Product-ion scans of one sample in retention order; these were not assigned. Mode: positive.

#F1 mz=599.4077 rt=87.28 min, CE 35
581.481 96
580.689 36
567.321 7
563.404 21
553.517 6
543.462 5
539.322 13
531.788 6
525.435 9
507.511 100
463.671 53
462.415 11
455.761 7
441.502 5
429.023 12
427.461 7
423.313 6
419.373 7
391.323 18
377.296 8
371.418 7
311.352 7
299.337 7
291.289 7
286.237 5
281.335 9
271.045 5
263.123 6
261.224 5
239.014 5
235.242 9
233.224 6
221.149 42
207.160 5
185.202 6
171.098 5

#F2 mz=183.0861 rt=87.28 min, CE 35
167.994 10
166.130 2
164.979 100
161.963 4
155.024 12
147.019 54
141.991 10
141.061 7
137.098 5
129.007 12
123.034 7
110.993 3
109.110 2
105.000 2
69.031 4

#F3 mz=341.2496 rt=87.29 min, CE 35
323.234 100
305.356 3
299.216 4
247.234 8
245.311 3
187.076 2
182.997 2
173.164 3
149.111 3
143.034 2
135.096 4
121.097 4

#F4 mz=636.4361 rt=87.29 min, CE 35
619.927 19
619.232 24
618.428 62
617.583 100
600.545 79
599.352 17
592.586 10
589.351 17
577.456 19
576.253 14
564.499 11
538.565 15
533.054 10
524.762 11
508.507 15
505.435 13
501.195 29
494.349 10
493.416 18
490.402 19
463.520 9
462.862 20
397.179 13
388.871 9
371.074 9
366.270 8
352.421 14
345.199 8
311.189 13
279.149 12
277.270 10
270.882 13
263.304 12
233.169 17
225.021 13
221.277 16

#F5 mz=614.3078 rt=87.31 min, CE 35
597.579 11
596.439 56
595.462 100
585.006 10
582.698 12
578.431 9
577.534 7
570.177 9
569.110 12
567.985 8
567.304 7
565.632 17
562.410 7
554.500 22
553.299 7
551.384 9
540.635 7
539.169 7
537.465 7
522.902 7
521.663 8
509.722 6
487.534 9
485.321 6
478.191 14
460.188 10
452.398 19
444.117 7
442.281 7
405.315 7
383.203 7
365.037 7
338.224 6
325.306 6
310.187 11
274.955 10

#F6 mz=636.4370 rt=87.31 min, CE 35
619.452 7
618.497 94
617.557 49
613.005 28
609.690 6
600.418 100
591.661 8
582.359 11
579.497 7
577.534 12
574.471 14
549.188 11
538.448 20
533.588 8
521.448 8
508.985 10
501.593 10
500.542 15
490.505 10
456.383 7
450.285 8
418.306 6
384.119 7
366.821 12
365.688 14
328.181 8
312.251 14
297.335 9
286.292 15
256.103 7
237.152 7
235.183 8
233.170 8
225.162 10
221.200 15
181.211 8

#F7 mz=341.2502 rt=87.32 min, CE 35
323.272 100
305.313 4
299.143 3
259.218 2
247.299 7
173.081 4
135.055 4
121.046 3

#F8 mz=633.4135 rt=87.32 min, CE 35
624.290 15
615.332 100
614.505 31
605.361 12
603.711 12
601.139 11
597.363 19
587.515 16
586.654 11
576.582 12
573.657 15
558.908 12
557.747 18
553.383 22
541.234 17
521.487 13
482.526 14
481.567 9
471.322 13
419.401 12
375.263 13
371.207 9
365.211 9
351.338 14
333.382 10
327.181 48
313.189 17
309.279 14
295.260 10
287.223 13
286.258 15
241.299 9
223.081 14
220.969 41
207.025 13
203.213 10

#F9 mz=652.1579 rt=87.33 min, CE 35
633.530 8
566.149 3
565.176 6
520.240 15
519.177 62
475.162 4
433.109 4
272.128 16
271.085 100

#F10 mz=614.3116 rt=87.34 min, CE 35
605.027 10
597.549 9
596.494 59
595.480 100
585.365 11
582.614 9
578.263 9
571.509 7
568.294 6
567.627 10
563.398 7
553.280 16
549.538 7
526.449 6
521.505 6
520.187 6
518.013 5
503.424 7
482.344 8
478.865 28
472.460 8
466.521 5
453.426 9
452.222 9
441.390 7
408.902 6
407.041 6
403.295 6
402.065 7
369.154 7
365.114 7
363.153 8
349.342 5
311.154 7
307.240 13
263.324 6

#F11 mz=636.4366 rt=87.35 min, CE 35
619.434 9
618.419 94
617.493 42
600.295 100
589.772 13
582.427 27
577.510 9
549.409 10
546.231 8
538.391 18
537.286 11
526.635 10
519.187 9
508.483 15
504.553 9
499.160 9
493.191 19
490.434 20
485.378 9
478.540 11
463.499 10
447.462 11
432.388 21
380.654 11
379.680 19
363.154 18
340.370 14
311.854 9
301.823 9
287.332 13
285.234 15
279.325 9
252.008 8
233.193 19
225.218 11
221.158 9

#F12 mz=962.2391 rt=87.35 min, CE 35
947.372 54
943.533 100
916.178 57
902.990 16
901.015 21
891.060 18
876.577 12
865.944 16
862.548 29
860.227 32
835.358 13
815.668 23
781.469 20
779.475 17
776.344 33
775.403 13
770.810 27
769.827 12
768.300 15
727.761 14
726.742 15
682.900 28
676.299 20
673.150 20
669.807 12
652.182 15
633.366 26
626.179 12
605.651 14
584.394 15
489.697 16
443.431 25
425.268 35
370.145 14
357.139 13
309.372 20

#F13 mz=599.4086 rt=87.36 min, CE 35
582.460 5
581.523 80
580.879 30
571.632 6
567.227 6
563.541 18
539.305 5
538.085 4
524.903 5
507.545 100
463.540 13
461.947 5
441.243 6
427.390 6
419.211 6
415.206 5
391.413 15
377.357 8
373.355 4
365.230 9
364.180 8
361.388 5
359.138 5
355.414 6
341.205 4
331.206 5
327.335 5
317.256 5
311.179 5
303.257 5
287.272 6
246.984 9
221.192 34
209.007 6
203.059 7
195.139 4

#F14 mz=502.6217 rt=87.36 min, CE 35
488.218 10
485.326 74
484.384 100
475.129 19
470.887 21
468.309 12
467.280 27
466.528 23
461.159 28
459.537 39
458.423 17
457.452 17
456.259 19
445.152 10
443.311 18
435.141 21
433.451 8
430.383 11
426.505 9
418.093 12
417.372 12
407.315 16
401.374 13
392.917 15
373.998 13
373.177 9
367.081 9
362.363 9
351.198 9
323.063 12
317.340 11
283.103 10
279.239 18
263.101 11
245.060 8
215.164 15

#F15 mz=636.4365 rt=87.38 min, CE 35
619.388 72
618.486 84
605.338 11
601.508 56
600.320 100
593.363 13
583.560 14
582.423 21
563.790 12
544.302 11
525.146 14
520.008 10
507.556 13
501.694 18
490.556 18
486.481 10
468.939 13
465.330 10
447.246 12
435.167 12
371.205 10
369.395 10
367.403 16
322.214 11
321.316 11
313.377 14
299.317 11
287.112 13
286.229 22
285.145 13
246.171 11
234.180 10
233.254 10
225.112 24
221.246 20
208.088 11

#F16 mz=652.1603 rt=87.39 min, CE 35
633.543 6
565.110 7
520.266 16
519.172 61
501.124 2
475.187 5
433.168 6
402.889 3
272.173 18
271.043 100

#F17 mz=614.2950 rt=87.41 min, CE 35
597.307 13
596.372 68
595.452 100
585.865 10
584.269 12
583.362 7
578.375 9
577.412 11
569.436 8
568.473 13
567.357 14
565.689 8
559.330 8
555.472 9
553.557 14
540.559 13
539.440 12
537.408 7
525.466 19
502.825 8
478.337 10
447.403 8
432.869 8
411.373 8
409.420 10
381.211 12
353.409 14
351.257 13
332.929 10
325.257 8
317.250 9
311.322 19
293.099 10
273.164 9
229.018 10
193.111 9

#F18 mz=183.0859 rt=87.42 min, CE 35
168.089 3
164.979 100
155.027 7
146.997 54
141.905 9
138.872 2
137.104 3
128.998 11
122.986 5
111.116 4
99.083 3
68.964 4

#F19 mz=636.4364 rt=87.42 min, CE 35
620.366 15
619.351 64
618.451 79
612.191 7
601.453 37
600.434 100
591.317 12
582.364 11
579.229 12
577.505 7
550.465 7
538.808 18
537.958 7
509.358 12
508.287 9
501.435 8
493.144 7
491.184 11
490.535 14
485.689 8
463.439 7
432.477 8
431.729 7
367.162 12
363.287 9
337.201 13
327.294 8
312.021 9
309.190 7
285.161 13
274.916 7
233.174 20
225.200 11
223.190 8
221.115 9
191.052 8

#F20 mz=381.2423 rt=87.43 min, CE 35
363.384 100
362.409 8
353.261 9
349.345 4
345.184 5
339.724 4
339.069 7
337.144 4
323.095 17
321.203 16
313.337 3
311.074 3
305.299 4
298.110 5
297.217 9
287.233 6
281.209 4
279.268 10
271.279 3
263.087 5
249.189 6
245.034 4
239.181 8
237.203 3
229.179 3
226.923 5
223.156 4
221.110 5
217.106 5
213.219 8
211.126 4
209.171 7
195.173 8
169.106 4
157.055 4
143.064 3

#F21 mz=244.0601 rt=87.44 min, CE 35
229.007 32
227.195 8
226.033 100
217.064 5
216.129 32
215.085 8
212.139 4
203.104 5
201.059 16
198.071 7
196.132 11
191.146 4
188.162 15
187.084 7
186.122 5
184.087 9
174.979 7
172.949 12
161.133 12
156.154 2
154.853 5
147.154 2
146.053 10
145.041 5
143.083 3
140.874 6
138.001 3
132.014 4
131.048 4
121.091 5
119.076 3
117.031 3
106.950 16
95.021 3
80.950 3
78.983 3

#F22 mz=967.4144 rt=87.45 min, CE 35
949.591 18
948.789 100
935.848 11
932.861 19
928.191 8
925.686 6
923.996 5
922.622 20
902.661 9
893.703 6
889.679 6
888.352 7
870.539 9
869.588 7
867.686 8
844.976 6
831.318 18
809.515 12
802.775 14
795.484 12
786.656 5
780.798 5
776.556 8
727.114 8
699.631 9
686.986 5
682.755 9
656.181 8
653.738 7
639.310 12
636.547 6
567.453 5
556.434 7
422.419 6
387.341 5
334.188 7

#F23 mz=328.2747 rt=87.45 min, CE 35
310.206 100
309.252 40
299.343 3
292.289 3
291.207 3
286.251 2
282.264 4
281.179 3
269.112 4
250.199 7
249.226 6
228.123 4
226.995 4
214.165 6
213.070 5
169.038 3
155.165 2
143.891 3
143.029 4
141.053 4
130.149 3
129.145 4
122.903 2
116.965 2
97.052 3
95.085 3

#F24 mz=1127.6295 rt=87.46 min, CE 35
1109.543 20
1108.901 68
1104.351 42
1083.763 15
1079.163 24
1048.424 13
1025.584 37
1021.504 39
1013.714 42
1012.810 24
1004.011 8
996.178 39
992.729 97
985.989 47
974.556 10
972.535 40
969.002 19
965.915 51
963.019 41
901.711 13
897.800 18
883.617 18
875.984 36
845.561 21
833.633 12
832.291 16
773.486 54
765.459 42
702.317 10
670.914 18
602.264 100
541.606 36

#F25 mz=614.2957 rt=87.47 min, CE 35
597.478 9
596.556 30
595.504 100
585.459 14
577.503 15
570.533 9
569.380 9
568.269 7
567.566 11
565.427 12
558.213 11
555.139 12
551.371 7
537.989 10
525.291 12
519.464 6
497.323 14
495.517 9
489.327 8
487.293 8
483.534 8
471.457 10
465.447 8
463.338 9
459.556 9
443.250 8
441.252 7
415.334 7
407.496 6
381.709 9
351.328 13
339.327 6
335.383 10
317.294 10
311.257 10
281.149 6

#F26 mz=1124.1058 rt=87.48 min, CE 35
1105.576 100
1092.899 26
1079.996 14
1065.494 29
1053.855 24
1047.625 18
1020.549 8
1011.306 13
992.359 20
969.981 26
942.991 23
940.798 13
921.222 20
908.849 15
885.719 21
779.158 35
773.599 49
745.482 23
728.145 21
721.647 14
710.356 38
649.605 35
600.462 20
597.414 8
513.335 18
501.388 15
486.982 13
479.383 24
461.370 20
455.250 6
335.353 15

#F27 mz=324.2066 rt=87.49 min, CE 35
268.165 100
212.044 4

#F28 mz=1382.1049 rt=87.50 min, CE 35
1277.859 11
1064.105 57
844.580 16
781.811 19
521.525 100

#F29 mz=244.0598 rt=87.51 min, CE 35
233.091 9
229.237 29
227.901 12
227.181 41
226.051 100
216.117 77
215.163 12
212.984 6
209.075 7
208.243 18
203.898 4
203.207 5
201.151 36
198.186 16
197.187 17
188.183 10
187.153 12
186.173 17
174.022 41
173.112 12
172.121 25
171.048 18
165.107 10
164.118 9
160.987 7
159.140 11
158.068 16
154.191 8
145.959 6
144.986 6
135.956 6
132.129 12
130.990 29
122.165 10
121.057 7
118.125 5

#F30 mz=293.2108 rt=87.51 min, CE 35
275.169 100
265.173 2
257.314 4
235.201 3
170.915 3

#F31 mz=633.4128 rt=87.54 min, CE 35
624.031 12
616.350 10
615.417 100
614.384 39
597.342 7
596.265 14
589.155 6
587.620 9
586.383 8
575.253 6
573.312 7
553.856 6
541.530 6
521.078 6
516.384 7
511.730 5
482.488 12
481.526 6
478.992 6
465.378 7
461.454 6
453.446 11
442.711 5
427.883 7
415.473 6
405.250 8
403.325 7
386.869 8
369.338 12
363.328 7
355.286 10
336.247 6
335.340 9
327.390 17
303.217 12
221.134 9

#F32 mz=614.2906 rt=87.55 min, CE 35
597.422 11
596.440 46
595.443 100
590.257 8
585.665 18
584.518 8
582.681 7
581.492 14
580.523 10
578.665 7
569.209 8
568.529 7
567.270 18
564.575 10
560.652 6
556.323 19
554.235 9
553.453 30
541.648 8
539.851 18
538.016 18
511.352 7
483.512 11
480.424 6
471.329 11
469.367 7
447.459 9
401.080 12
384.409 6
381.362 6
380.302 8
367.149 8
337.212 10
335.232 13
303.271 8
277.335 6

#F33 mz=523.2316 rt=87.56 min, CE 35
505.294 100
504.302 86
495.296 10
491.532 12
486.401 9
477.222 17
465.328 7
463.320 15
451.348 6
449.242 15
446.766 7
445.180 8
427.250 6
423.338 10
391.147 9
387.771 6
373.278 8
372.263 6
367.386 6
365.922 8
364.881 6
359.241 15
357.326 19
355.201 14
351.262 6
349.324 6
338.386 28
337.320 35
335.407 6
331.231 7
311.059 14
309.307 8
284.257 7
279.278 8
269.160 8
177.056 29

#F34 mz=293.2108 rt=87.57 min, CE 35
275.224 100
257.158 6
251.184 3
247.061 3
235.088 3
233.098 2
171.086 3
163.123 2

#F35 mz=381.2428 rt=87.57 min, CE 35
372.322 2
364.293 3
363.217 100
353.415 4
339.303 6
335.166 8
325.224 3
323.097 13
321.284 3
311.184 3
310.336 3
307.228 2
305.259 5
303.212 3
298.276 5
297.308 3
293.203 2
291.342 2
281.198 3
279.283 8
275.163 2
269.221 2
263.316 4
261.060 3
249.160 3
239.259 5
237.277 3
227.140 5
213.120 3
209.181 3
195.071 6
179.131 3
171.167 4
158.988 2
157.185 3

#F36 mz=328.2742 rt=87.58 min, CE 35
310.278 100
309.261 41
300.323 4
299.316 4
292.304 5
282.153 7
281.081 3
269.228 6
250.311 6
249.241 6
228.132 5
227.165 4
214.108 4
213.093 6
199.029 3
155.032 3
143.134 4
141.043 3
130.939 3
130.034 3
129.095 5
111.060 2
94.960 4

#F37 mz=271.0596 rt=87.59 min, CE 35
202.984 100

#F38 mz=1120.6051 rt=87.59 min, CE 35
1103.453 20
1102.817 55
1101.697 100
1100.322 53
1084.281 34
1074.784 24
1074.097 14
1062.750 90
1050.834 19
1049.909 22
1047.713 35
1012.676 19
998.845 41
985.754 22
960.632 18
913.791 36
841.197 10
835.871 10
832.398 14
816.737 75
806.406 29
795.004 11
777.905 10
774.781 13
773.333 37
703.587 36
695.350 36
619.223 12
577.467 8
550.534 10
520.132 10
506.882 28
477.668 18

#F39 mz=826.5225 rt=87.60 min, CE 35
808.784 30
808.165 60
794.551 100
791.202 30
778.575 10
766.479 16
759.839 16
736.491 9
735.710 11
721.530 16
709.313 11
699.634 13
697.633 8
692.181 16
663.699 15
654.328 9
625.714 11
623.780 10
622.720 16
590.492 14
585.812 12
582.828 15
543.401 12
539.487 13
530.213 13
523.478 10
518.429 14
513.092 11
500.426 26
460.826 9
451.494 9
443.337 18
434.005 12
429.147 13
361.128 15
261.263 18

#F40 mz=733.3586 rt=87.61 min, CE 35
715.561 100
714.589 48
705.943 17
704.417 9
700.107 11
697.575 30
674.520 11
621.334 20
619.802 10
618.578 21
606.610 15
599.330 41
593.253 10
583.262 19
575.568 9
574.513 10
562.398 12
553.423 14
550.461 12
548.814 11
547.346 18
519.737 9
507.377 48
491.491 45
483.297 21
475.354 12
464.160 12
455.334 13
438.230 10
419.482 16
380.150 30
363.121 14
326.380 9
300.199 10
299.169 12
271.241 10

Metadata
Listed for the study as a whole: Petroselinum crispum, blank sample
Mass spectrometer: LTQ-FT (Thermo Fisher Scientific)
This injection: treatment: cultivation shelf grown; tissue: shoot; organism: Petroselinum crispum
Study: LC-MS analysis of parsley
